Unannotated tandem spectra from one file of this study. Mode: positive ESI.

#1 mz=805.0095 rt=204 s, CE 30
796.4866 36
798.5004 77
798.8285 91
799.1694 78
799.4972 52
800.0007 78
800.2546 126
800.5018 160
800.7578 119
805.0037 999

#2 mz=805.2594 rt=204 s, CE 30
783.9933 54
793.4929 58
798.8351 70
799.1625 40
799.5027 75
800.2525 125
800.5015 188
800.7516 206
801.0032 110
805.2519 999

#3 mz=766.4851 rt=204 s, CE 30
755.1418 55
760.1497 38
760.4775 111
760.8154 135
761.4794 54
761.7269 84
761.9772 102
762.2270 41
762.4820 37
766.4832 999

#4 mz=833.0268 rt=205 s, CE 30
811.5152 62
824.0184 67
826.5313 78
826.8579 75
827.1879 69
828.0167 110
828.2695 181
828.5198 181
828.7708 82
833.0223 999

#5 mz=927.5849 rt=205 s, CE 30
903.1594 95
918.5604 99
920.3689 117
922.8256 175
923.3726 120
923.5709 120
923.7698 186
924.0672 122
924.1629 106
927.5751 999

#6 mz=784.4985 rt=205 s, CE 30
762.9894 30
772.4788 30
775.4879 51
778.1528 40
778.4920 65
779.4911 82
779.7430 166
779.9924 154
780.2393 49
784.4949 999

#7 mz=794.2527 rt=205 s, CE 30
782.9865 47
784.9863 61
785.4883 116
787.8320 95
788.1614 65
789.2455 83
789.4931 219
789.7469 159
789.9926 120
794.2458 999

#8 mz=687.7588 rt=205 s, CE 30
449.7734 67
659.0754 68
659.4081 109
676.0838 84
681.4231 88
681.7565 127
682.0901 217
682.6824 81
683.4312 63
687.7569 999

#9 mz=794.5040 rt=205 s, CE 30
785.4880 97
788.1653 63
788.4978 47
788.8278 44
789.4980 147
789.7474 149
789.9960 147
790.2452 79
790.4933 53
794.4994 999

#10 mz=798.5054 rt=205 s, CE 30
789.2336 39
792.4947 72
792.8292 84
793.5047 74
793.7476 111
794.0021 62
794.2439 137
794.5003 81
794.9037 49
798.4969 999

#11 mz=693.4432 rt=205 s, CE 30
681.4273 79
686.7612 145
687.0952 201
687.4301 145
687.7697 80
688.4308 59
688.6874 111
688.9434 87
689.1846 202
693.4382 999

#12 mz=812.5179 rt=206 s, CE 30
791.2515 45
806.1705 63
806.5126 106
806.8394 72
807.5098 177
807.7613 141
808.0095 165
808.2519 108
808.5072 53
812.5112 999

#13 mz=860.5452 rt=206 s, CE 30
851.5391 50
853.8769 50
854.2040 95
854.5450 83
855.5314 96
855.7842 86
856.0358 176
856.2808 96
856.5363 63
860.5374 999

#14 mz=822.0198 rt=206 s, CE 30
813.2632 64
816.1792 77
817.0105 129
817.2571 140
817.5126 145
817.7646 89
818.3129 56
818.5136 78
818.7133 65
822.0168 999

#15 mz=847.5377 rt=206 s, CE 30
812.4940 59
841.1909 74
841.5239 98
842.5348 194
842.7740 133
843.0248 71
843.3148 119
843.7205 106
844.1142 75
847.5319 999

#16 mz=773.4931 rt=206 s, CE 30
751.9761 53
763.9802 52
767.1423 65
768.4818 167
768.7352 198
768.9846 187
769.2292 99
769.4861 70
769.6804 74
773.4888 999

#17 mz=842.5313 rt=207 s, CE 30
816.5076 63
820.7646 40
830.8569 42
834.9155 38
837.5177 68
837.7696 123
838.0201 131
838.5203 184
839.5247 39
842.5239 999

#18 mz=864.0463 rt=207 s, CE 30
852.2737 76
852.7750 130
854.5156 60
855.0151 76
856.9295 59
859.0316 127
859.2839 66
859.5308 118
859.7819 178
864.0413 999

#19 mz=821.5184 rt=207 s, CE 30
401.2495 43
812.5097 48
815.5019 63
817.0084 88
817.2525 109
817.5079 72
817.7056 42
817.9116 45
818.1152 49
821.5120 999

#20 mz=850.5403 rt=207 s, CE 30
841.0248 63
841.5253 60
844.1977 124
844.5335 93
844.8668 58
845.5320 136
845.7804 115
846.0283 114
846.2747 56
850.5333 999

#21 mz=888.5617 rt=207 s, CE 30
879.5500 73
882.2205 156
882.5585 128
882.8881 98
883.5483 107
883.8033 188
884.0515 142
884.3007 82
884.5540 68
888.5547 999

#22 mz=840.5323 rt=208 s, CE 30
819.2695 66
831.5271 53
834.5214 126
834.8569 77
835.5270 250
835.7748 152
836.0267 99
836.2718 90
836.5220 61
840.5276 999

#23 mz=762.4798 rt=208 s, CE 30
733.7886 54
750.4679 49
756.1371 182
756.4699 174
756.8083 100
757.4772 80
757.7247 74
757.9745 65
758.4709 50
762.4755 999

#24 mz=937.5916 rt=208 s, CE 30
926.3251 97
932.3272 115
932.5833 160
932.8289 173
933.0746 97
933.3323 112
933.5761 156
933.9783 99
934.5775 162
937.5807 999

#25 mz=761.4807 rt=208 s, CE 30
738.9669 43
739.4624 47
755.1444 79
755.4747 120
755.8000 79
756.4809 42
757.2208 112
757.4773 101
758.0798 49
761.4733 999

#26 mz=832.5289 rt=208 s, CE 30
815.5049 53
823.5171 55
826.1925 78
826.5221 58
827.5171 111
827.7700 197
828.0212 167
828.2661 112
828.5187 72
832.5240 999

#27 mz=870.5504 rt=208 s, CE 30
859.0248 78
859.5324 141
860.9295 81
864.1915 77
864.5366 129
865.5349 171
865.7847 191
866.0403 153
866.2864 238
870.5400 999

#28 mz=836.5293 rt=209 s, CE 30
821.1711 40
821.5104 38
824.8456 39
829.8514 87
830.1853 157
830.5212 121
830.8535 52
831.5214 53
832.0213 52
836.5259 999

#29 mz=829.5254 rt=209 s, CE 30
820.0106 84
820.2679 76
822.7130 68
824.5151 258
824.7603 201
825.0144 189
825.2654 208
825.9153 91
826.3539 62
829.5154 999

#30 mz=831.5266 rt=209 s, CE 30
817.3311 75
819.7476 85
824.8452 87
825.1810 163
825.5117 82
826.7557 123
827.5116 82
827.7123 82
828.1077 80
831.5197 999
